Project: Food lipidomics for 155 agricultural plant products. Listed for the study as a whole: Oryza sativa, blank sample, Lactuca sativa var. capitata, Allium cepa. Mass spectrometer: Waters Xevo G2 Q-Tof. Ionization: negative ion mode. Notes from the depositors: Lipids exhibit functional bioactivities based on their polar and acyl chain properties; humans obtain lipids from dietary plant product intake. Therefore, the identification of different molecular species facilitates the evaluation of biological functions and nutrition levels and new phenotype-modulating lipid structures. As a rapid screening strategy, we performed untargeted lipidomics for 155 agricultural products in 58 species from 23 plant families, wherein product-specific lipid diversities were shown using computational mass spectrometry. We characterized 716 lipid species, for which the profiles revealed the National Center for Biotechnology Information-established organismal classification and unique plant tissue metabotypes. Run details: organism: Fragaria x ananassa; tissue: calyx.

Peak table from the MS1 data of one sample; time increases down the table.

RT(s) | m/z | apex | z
40 | 144.883 | 1.5e2 | -
40 | 314.986 | 3.5e2 | -
40 | 677.398 | 2.4e2 | -
40 | 293.181 | 2.3e2 | -
41 | 478.074 | 3.9e2 | -
41 | 441.338 | 1.6e2 | -
41 | 289.067 | 3.7e2 | -
41 | 316.997 | 3.4e2 | -
41 | 448.055 | 3.1e2 | -
41 | 302.995 | 1.1e2 | -
41 | 111.008 | 3.4e2 | -
41 | 116.026 | 2.0e2 | -
41 | 531.323 | 1.1e2 | -
42 | 158.976 | 3.0e2 | -
42 | 332.990 | 2.7e2 | -
42 | 322.719 | 2.4e2 | -
42 | 100.934 | 3.6e2 | -
42 | 575.119 | 3.6e2 | -
42 | 341.052 | 2.6e2 | -
42 | 549.336 | 2.6e2 | -
42 | 517.312 | 3.3e2 | -
42 | 144.877 | 2.5e2 | -
42 | 134.863 | 1.4e2 | -
43 | 864.173 | 1.3e2 | -
43 | 425.872 | 1.5e2 | -
43 | 577.133 | 3.3e2 | -
43 | 561.284 | 2.6e2 | -
44 | 221.840 | 3.0e2 | -
44 | 119.025 | 1.0e2 | -
44 | 115.001 | 4.9e2 | -
44 | 144.881 | 2.2e2 | -
44 | 519.331 | 4.7e2 | -
44 | 322.713 | 3.4e2 | -
44 | 865.202 | 2.4e2 | -
45 | 299.015 | 2.2e2 | -
45 | 520.332 | 2.5e2 | -
45 | 158.976 | 1.7e2 | -
45 | 206.970 | 3.7e2 | -
45 | 111.009 | 2.0e2 | -
46 | 483.316 | 4.5e2 | -
46 | 348.988 | 2.3e2 | -
46 | 289.072 | 1.5e2 | -
46 | 221.843 | 3.7e2 | -
47 | 210.951 | 2.8e2 | -
47 | 561.286 | 1.8e2 | -
47 | 106.037 | 1.2e2 | -
47 | 332.989 | 2.3e2 | -
47 | 314.977 | 2.3e2 | -
47 | 545.280 | 2.0e2 | -
47 | 680.416 | 2.8e2 | -
47 | 301.998 | 1.8e2 | -
47 | 481.283 | 3.1e2 | -
47 | 134.036 | 2.3e2 | -
47 | 517.315 | 2.2e2 | -
47 | 863.186 | 1.6e2 | -
48 | 319.226 | 2.9e2 | -
49 | 320.714 | 2.5e2 | -
49 | 889.490 | 1.8e2 | -
49 | 604.387 | 6.2e2 | -
49 | 111.006 | 1.8e2 | -
49 | 531.331 | 3.5e2 | -
49 | 178.977 | 1.9e2 | -
49 | 549.329 | 1.9e2 | -
49 | 100.927 | 1.3e2 | -
49 | 107.023 | 3.0e2 | -
49 | 649.385 | 2.1e2 | -
50 | 529.291 | 3.9e2 | -
50 | 344.988 | 4.4e2 | -
50 | 210.948 | 4.4e2 | -
50 | 314.974 | 3.4e2 | -
50 | 322.714 | 3.1e2 | -
50 | 864.187 | 1.3e2 | -
52 | 115.003 | 2.4e2 | -
52 | 148.051 | 1.1e2 | -
53 | 519.257 | 4.4e2 | -
53 | 316.994 | 2.6e2 | -
54 | 481.278 | 4.1e2 | -
54 | 633.275 | 3.3e2 | -
54 | 969.636 | 6.5e2 | -
54 | 173.007 | 2.0e2 | -
54 | 865.188 | 1.9e2 | -
54 | 566.296 | 1.5e2 | -
55 | 969.620 | 6.0e2 | -
55 | 314.978 | 4.3e2 | -
55 | 577.133 | 3.7e2 | -
55 | 674.278 | 2.6e2 | -
55 | 320.708 | 1.4e2 | -
56 | 1066.592 | 3.6e2 | -
56 | 491.351 | 3.6e2 | -
56 | 572.317 | 3.2e2 | -
56 | 136.053 | 1.8e2 | -
56 | 734.291 | 1.4e2 | -
56 | 614.380 | 1.3e2 | -
57 | 525.317 | 6.9e2 | -
57 | 464.171 | 3.5e2 | -
57 | 624.394 | 1.9e2 | -
57 | 1489.013 | 1.2e2 | -
57 | 631.210 | 5.2e2 | -
57 | 572.368 | 2.0e2 | -
57 | 1486.015 | 2.0e2 | -
57 | 1118.615 | 1.5e2 | -
58 | 732.285 | 6.6e2 | -
58 | 587.280 | 3.8e2 | -
58 | 1013.644 | 1.7e2 | -
59 | 633.212 | 2.1e2 | -
59 | 302.003 | 1.9e2 | -
60 | 1065.585 | 6.8e2 | -
60 | 599.372 | 3.1e2 | -
61 | 629.217 | 4.2e2 | -
61 | 575.379 | 2.2e2 | -
62 | 316.990 | 3.3e2 | -
62 | 433.042 | 2.7e2 | -
62 | 1515.952 | 2.3e2 | -
62 | 1501.990 | 2.3e2 | 1
62 | 324.713 | 1.0e2 | -
62 | 733.291 | 4.4e2 | -
62 | 550.337 | 2.8e2 | -
63 | 1067.571 | 3.2e2 | -
64 | 111.007 | 3.7e2 | -
64 | 640.226 | 1.7e2 | -
65 | 109.040 | 4.2e2 | -
65 | 100.933 | 3.6e2 | -
65 | 210.947 | 1.9e2 | -
65 | 144.058 | 2.9e2 | -
65 | 162.837 | 1.9e2 | -
65 | 448.055 | 1.5e2 | -
66 | 578.145 | 2.3e2 | -
67 | 320.718 | 2.6e2 | -
67 | 277.185 | 1.6e2 | -
67 | 974.687 | 6.4e2 | -
67 | 612.205 | 3.6e2 | -
67 | 134.035 | 3.4e2 | -
67 | 629.198 | 2.3e2 | -
68 | 136.049 | 5.3e2 | -
68 | 100.935 | 4.3e2 | -
68 | 995.664 | 2.1e2 | -
68 | 604.376 | 1.4e2 | -
68 | 611.199 | 5.5e2 | -
68 | 1114.572 | 3.5e2 | -
68 | 638.220 | 2.7e2 | -
68 | 1512.919 | 2.3e2 | -
68 | 620.307 | 1.3e2 | -
69 | 344.985 | 3.5e2 | -
69 | 1096.522 | 3.4e2 | -
69 | 572.356 | 2.5e2 | -
69 | 1113.536 | 2.4e2 | -
69 | 1061.542 | 2.3e2 | -
69 | 604.226 | 2.0e2 | -
69 | 1063.584 | 1.6e2 | -
69 | 522.308 | 1.6e2 | -
69 | 293.211 | 3.9e2 | -
69 | 553.310 | 3.0e2 | -
69 | 158.972 | 2.7e2 | -
69 | 993.637 | 2.6e2 | -
69 | 585.242 | 2.2e2 | -
69 | 316.997 | 1.8e2 | -
70 | 109.038 | 3.3e2 | -
70 | 1062.559 | 2.6e2 | -
70 | 619.296 | 1.9e2 | -
70 | 1099.537 | 1.5e2 | -
70 | 119.027 | 1.4e2 | -
70 | 1055.594 | 1.2e2 | -
70 | 609.368 | 1.2e2 | -
71 | 109.043 | 4.3e2 | -
71 | 597.336 | 2.5e2 | -
71 | 521.313 | 1.7e2 | -
71 | 543.290 | 1.6e2 | -
71 | 160.839 | 1.6e2 | -
71 | 286.756 | 1.1e2 | -
71 | 1113.596 | 5.1e2 | -
71 | 581.329 | 2.9e2 | -
71 | 121.041 | 2.3e2 | -
71 | 673.281 | 1.3e2 | -
72 | 597.354 | 3.0e2 | -
72 | 665.242 | 2.0e2 | -
72 | 697.284 | 1.3e2 | -
72 | 344.995 | 1.2e2 | -
72 | 275.167 | 5.9e2 | -
72 | 631.259 | 3.6e2 | -
72 | 585.258 | 1.3e2 | -
73 | 648.164 | 5.8e2 | -
73 | 325.184 | 3.0e2 | -
73 | 649.264 | 1.6e2 | -
73 | 648.174 | 4.7e2 | -
73 | 530.347 | 1.8e2 | -
74 | 529.353 | 3.6e2 | -
74 | 322.715 | 4.7e2 | -
74 | 324.711 | 1.8e2 | -
75 | 210.946 | 4.2e2 | -
76 | 533.346 | 4.1e2 | -
76 | 137.008 | 2.2e2 | -
76 | 148.050 | 2.0e2 | -
76 | 391.232 | 4.0e2 | -
76 | 121.035 | 3.1e2 | -
76 | 289.073 | 2.1e2 | -
76 | 975.665 | 1.3e2 | -
76 | 134.036 | 2.8e2 | -
77 | 100.928 | 2.4e2 | -
77 | 325.180 | 2.0e2 | -
77 | 115.003 | 1.4e2 | -
